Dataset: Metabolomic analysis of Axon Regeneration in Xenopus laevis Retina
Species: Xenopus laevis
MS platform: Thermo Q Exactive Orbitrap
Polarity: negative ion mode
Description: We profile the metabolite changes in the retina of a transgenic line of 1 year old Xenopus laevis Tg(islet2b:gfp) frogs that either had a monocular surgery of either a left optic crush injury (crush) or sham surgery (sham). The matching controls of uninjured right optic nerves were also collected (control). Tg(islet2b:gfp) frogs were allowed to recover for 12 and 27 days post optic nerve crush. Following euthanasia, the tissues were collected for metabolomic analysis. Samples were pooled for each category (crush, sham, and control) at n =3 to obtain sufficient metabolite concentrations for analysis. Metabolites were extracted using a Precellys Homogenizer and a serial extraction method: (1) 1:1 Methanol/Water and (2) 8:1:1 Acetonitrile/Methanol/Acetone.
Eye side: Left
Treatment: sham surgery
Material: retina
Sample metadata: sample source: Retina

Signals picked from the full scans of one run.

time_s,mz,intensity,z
206,197.9627,2.6e3,-
206,174.9554,2.6e3,-
206,188.9325,2.6e3,-
206,128.8770,2.6e3,-
206,129.0183,2.5e3,-
206,232.9317,2.5e3,-
206,224.8032,2.4e3,-
206,185.8650,2.4e3,-
206,107.9846,2.4e3,-
206,171.8703,2.4e3,-
206,140.9118,2.3e3,-
206,211.8305,2.2e3,-
206,182.8099,2.2e3,-
206,267.8482,2.2e3,-
206,181.8368,2.2e3,-
206,238.0929,2.2e3,-
206,174.8642,2.1e3,-
209,102.9556,9.9e3,-
209,91.0255,3.2e3,-
210,194.9881,7.9e3,-
210,221.8002,5.5e3,-
210,223.7983,5.1e3,-
210,114.9887,4.2e3,-
210,225.7955,3.4e3,-
211,198.8079,2.7e4,-
211,189.8575,2.3e4,-
211,158.8459,1.7e4,-
211,172.0910,5.1e3,-
211,159.8686,4.9e3,-
211,142.8957,4.9e3,-
211,169.8732,4.8e3,-
211,191.8545,4.7e3,-
211,128.9319,4.5e3,-
211,195.8056,4.5e3,-
211,118.9297,4.4e3,-
211,261.8134,2.9e3,-
211,127.0002,2.6e3,-
211,293.0895,2.5e3,-
211,219.8451,2.4e3,-
211,159.8443,2.2e3,-
212,305.9634,4.8e3,-
213,187.8605,2.8e4,-
213,135.0302,1.2e4,-
213,157.8717,9.5e3,-
213,112.9866,4.2e3,-
213,230.0072,2.7e3,-
213,169.8330,2.3e3,-
215,160.8418,4.1e4,-
218,84.9499,4.5e4,-
223,524.2785,4.5e4,1
223,164.8353,4.1e4,-
223,180.9724,3.8e4,-
223,94.9796,2.9e4,-
223,248.9605,2.7e4,-
223,151.0252,2.6e4,-
223,231.9315,2.4e4,-
223,257.8192,1.7e4,-
223,93.0067,1.7e4,-
223,189.9310,1.5e4,-
223,421.2270,1.4e4,-
223,255.8221,1.4e4,-
223,316.9480,1.2e4,-
223,214.1346,1.1e4,-
223,137.0082,1.1e4,-
223,245.9473,1.1e4,-
223,186.1031,1.1e4,-
223,180.8989,1.1e4,-
223,200.1188,1.0e4,-
223,186.0013,1.0e4,-
223,205.8392,9.9e3,-
223,193.8150,9.8e3,-
223,135.9700,9.3e3,-
223,268.0764,8.2e3,-
223,146.9377,7.4e3,-
223,157.8717,7.1e3,-
223,123.9010,6.5e3,-
223,384.9358,6.5e3,-
223,173.0843,6.2e3,-
223,264.9346,5.9e3,-
223,249.9421,5.8e3,-
223,172.8671,4.5e3,-
223,88.0028,4.3e3,-
223,114.0163,4.0e3,-
223,140.9853,3.9e3,-
223,182.0219,3.6e3,-
223,128.9319,3.5e3,-
223,204.9437,3.3e3,-
223,182.8961,3.3e3,-
223,500.2787,3.2e3,-
223,247.0142,2.9e3,-
223,117.0182,2.9e3,-
224,82.9706,3.4e4,-
224,170.9435,3.0e3,-
225,162.8382,4.0e4,-
231,180.9723,4.5e4,-
231,92.0058,3.3e4,-
231,248.9604,2.9e4,-
231,128.9585,2.7e4,-
231,524.2785,2.5e4,1
231,190.9279,2.3e4,-
231,421.2269,1.9e4,-
231,148.0064,1.9e4,-
231,231.9314,1.9e4,-
231,136.8609,1.7e4,-
231,258.0466,1.5e4,-
231,316.9480,1.4e4,-
231,151.0252,1.3e4,-
231,612.3311,1.3e4,1
231,189.9309,1.3e4,-
231,93.0067,1.3e4,-
231,94.9796,1.1e4,-
231,155.8732,9.2e3,-
231,214.1345,8.1e3,-
231,180.8989,7.4e3,-
231,135.9700,6.3e3,-
231,170.8701,6.1e3,-
231,268.0763,5.4e3,-
231,126.9348,4.8e3,-
231,142.8957,3.3e3,-
231,602.3025,3.2e3,-
238,218.0931,4.0e4,1
238,136.8621,4.0e4,-
238,92.0058,3.4e4,-
238,84.9499,2.3e4,-
238,231.9315,1.6e4,-
238,524.2785,1.5e4,1
238,148.0064,1.4e4,-
238,612.3313,9.9e3,-
238,186.1030,7.7e3,-
238,94.9796,7.3e3,-
238,200.1188,5.6e3,-
238,214.1345,5.6e3,-
238,267.9530,4.9e3,-
238,381.1602,4.6e3,-
238,245.9472,4.5e3,-
238,173.0843,3.9e3,-
238,538.3154,3.3e3,-
239,180.9723,4.2e4,-
239,256.0495,3.7e4,1
239,158.9902,3.1e4,-
239,248.9604,3.1e4,-
239,235.0835,2.9e4,-
239,128.9585,2.3e4,-
239,210.0613,2.2e4,1
239,316.9480,1.6e4,-
239,136.8609,1.5e4,-
239,189.9309,1.4e4,-
239,421.2269,1.3e4,-
239,150.0412,1.2e4,-
239,137.0081,9.9e3,-
239,180.8989,9.4e3,-
239,151.0252,9.4e3,-
239,209.0676,8.1e3,-
239,384.9356,7.6e3,-
239,566.3467,7.3e3,1
239,170.8701,7.0e3,-
239,129.9747,6.6e3,-
239,146.9377,6.5e3,-
239,264.9346,6.1e3,-
239,287.0844,6.0e3,-
239,196.0471,5.5e3,-
239,135.9699,5.0e3,-
239,172.8671,4.7e3,-
239,196.9464,4.7e3,-
239,155.8732,4.4e3,-
239,186.0013,4.2e3,-
239,174.9553,4.1e3,-
239,249.9421,4.0e3,-
239,332.9221,3.7e3,-
239,204.9436,3.3e3,-
239,540.3310,3.2e3,-
239,88.0027,3.2e3,-
239,602.3025,3.1e3,1
239,127.0002,2.6e3,-
239,452.9229,2.6e3,-
239,117.0182,2.3e3,-
239,140.9852,2.3e3,-
242,105.0181,1.5e4,-
242,107.9927,1.0e4,-
244,193.8150,4.3e3,-
249,82.9529,2.9e4,-
250,134.8639,4.7e4,-
250,255.8222,4.2e4,-
250,257.8193,4.1e4,-
250,134.8648,3.1e4,-
250,136.8621,2.0e4,-
250,190.9278,1.6e4,-
250,170.8701,1.4e4,-
250,259.8164,1.3e4,-
250,248.9605,1.1e4,-
250,180.8990,1.1e4,-
250,189.9310,8.7e3,-
250,179.9021,8.0e3,-
250,187.8605,6.3e3,-
250,189.8575,4.1e3,-
250,123.9010,3.3e3,-
251,193.8151,4.6e4,-
251,200.8050,1.3e4,-
251,172.8672,1.1e4,-
251,316.9480,7.0e3,-
